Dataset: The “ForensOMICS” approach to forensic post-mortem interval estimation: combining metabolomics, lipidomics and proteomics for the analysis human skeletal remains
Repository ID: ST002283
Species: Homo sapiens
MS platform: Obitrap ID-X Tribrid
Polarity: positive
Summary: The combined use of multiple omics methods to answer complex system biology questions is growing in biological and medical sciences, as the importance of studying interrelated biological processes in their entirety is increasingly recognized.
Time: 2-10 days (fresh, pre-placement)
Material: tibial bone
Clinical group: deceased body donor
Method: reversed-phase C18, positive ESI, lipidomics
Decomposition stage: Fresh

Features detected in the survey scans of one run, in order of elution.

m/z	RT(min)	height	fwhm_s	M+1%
548.729	4.16	7.4e5	6	53
880.115	4.16	7.3e5	13	26
563.070	4.16	7.1e5	15	-
527.906	4.16	6.9e5	31	50
594.447	4.16	6.7e5	27	-
364.343	4.16	5.9e5	13	-
483.378	4.16	5.6e5	16	15
436.365	4.16	5.6e5	6	27
778.548	4.16	5.4e5	5	-
621.772	4.16	5.2e5	5	-
727.027	4.16	5.2e5	11	45
480.391	4.16	4.7e5	6	-
422.349	4.16	4.4e5	7	-
612.429	4.16	4.4e5	3	-
647.514	4.16	4.4e5	6	40
749.040	4.16	4.3e5	24	-
541.452	4.16	4.1e5	8	-
510.402	4.16	3.9e5	15	48
541.417	4.16	3.8e5	5	-
636.447	4.16	3.7e5	6	77
728.590	4.16	3.7e5	13	-
788.611	4.16	3.7e5	20	-
519.044	4.16	3.6e5	23	88
864.626	4.16	3.6e5	6	-
568.402	4.16	3.5e5	12	-
739.538	4.16	3.4e5	4	-
887.611	4.16	3.4e5	13	85
436.401	4.16	3.4e5	12	-
470.352	4.16	3.3e5	5	-
922.669	4.16	3.3e5	15	-
524.453	4.16	3.2e5	13	-
668.985	4.16	3.2e5	4	-
651.123	4.16	2.9e5	6	103
569.070	4.16	2.8e5	4	-
805.575	4.16	2.8e5	4	-
407.338	4.16	2.7e5	4	-
583.077	4.23	2.9e5	14	-
804.265	4.24	8.2e5	6	70
640.552	4.24	4.0e5	5	47
632.599	4.24	3.0e5	7	-
776.234	4.27	1.1e6	6	65
516.427	4.27	3.4e5	5	-
552.485	4.28	1.2e6	5	36
673.530	4.28	6.9e5	6	42
1080.800	4.28	5.4e5	15	-
716.553	4.28	3.8e5	15	-
596.224	4.28	2.9e5	6	-
624.542	4.29	9.0e5	6	31
902.128	4.29	4.4e5	3	-
832.637	4.29	3.5e5	15	-
800.562	4.29	3.4e5	7	-
487.362	4.29	3.1e5	3	-
580.516	4.29	2.8e5	5	42
620.439	4.30	3.9e5	13	29
629.503	4.30	3.0e5	24	-
568.736	4.30	2.8e5	17	-
495.352	4.34	3.3e5	8	-
542.432	4.37	4.9e5	6	33
508.458	4.43	1.0e6	5	30
420.321	4.43	8.9e5	24	14
492.406	4.43	4.2e5	18	-
536.490	4.43	3.7e5	5	43
668.547	4.45	3.5e5	20	-
682.584	4.50	3.3e5	9	-
447.349	4.50	3.3e5	14	21
422.296	4.56	3.4e5	6	-
675.678	4.57	1.2e6	5	49
360.325	4.57	8.1e5	5	24
550.349	4.57	5.9e5	6	49
492.463	4.57	3.3e5	7	-
464.432	4.60	5.7e5	6	19
509.700	4.60	2.9e5	10	-
1153.722	4.65	5.0e5	7	69
447.385	4.65	2.9e5	6	-
510.438	4.66	8.1e5	5	-
554.464	4.66	5.4e5	5	-
598.490	4.66	3.9e5	3	35
661.529	4.66	3.8e5	9	-
403.380	4.66	3.7e5	14	-
664.589	4.66	3.5e5	8	39
448.438	4.66	3.2e5	7	34
592.471	4.66	3.0e5	6	-
1096.794	4.66	2.9e5	8	-
761.548	4.67	3.3e5	6	33
749.039	4.71	4.6e5	6	-
1140.820	4.71	4.2e5	3	-
1184.847	4.71	3.9e5	2	-
800.562	4.71	3.8e5	10	-
835.621	4.71	3.8e5	2	-
448.339	4.71	3.2e5	4	-
519.044	4.71	2.8e5	13	-
678.568	4.72	1.1e6	4	39
694.563	4.72	4.9e5	4	43
696.578	4.72	4.4e5	3	56
652.552	4.72	3.7e5	4	49
674.504	4.72	2.8e5	5	-
549.063	4.72	2.8e5	8	-
756.636	4.73	3.2e5	3	58
640.552	4.73	3.1e5	4	-
394.370	4.75	6.0e5	6	28
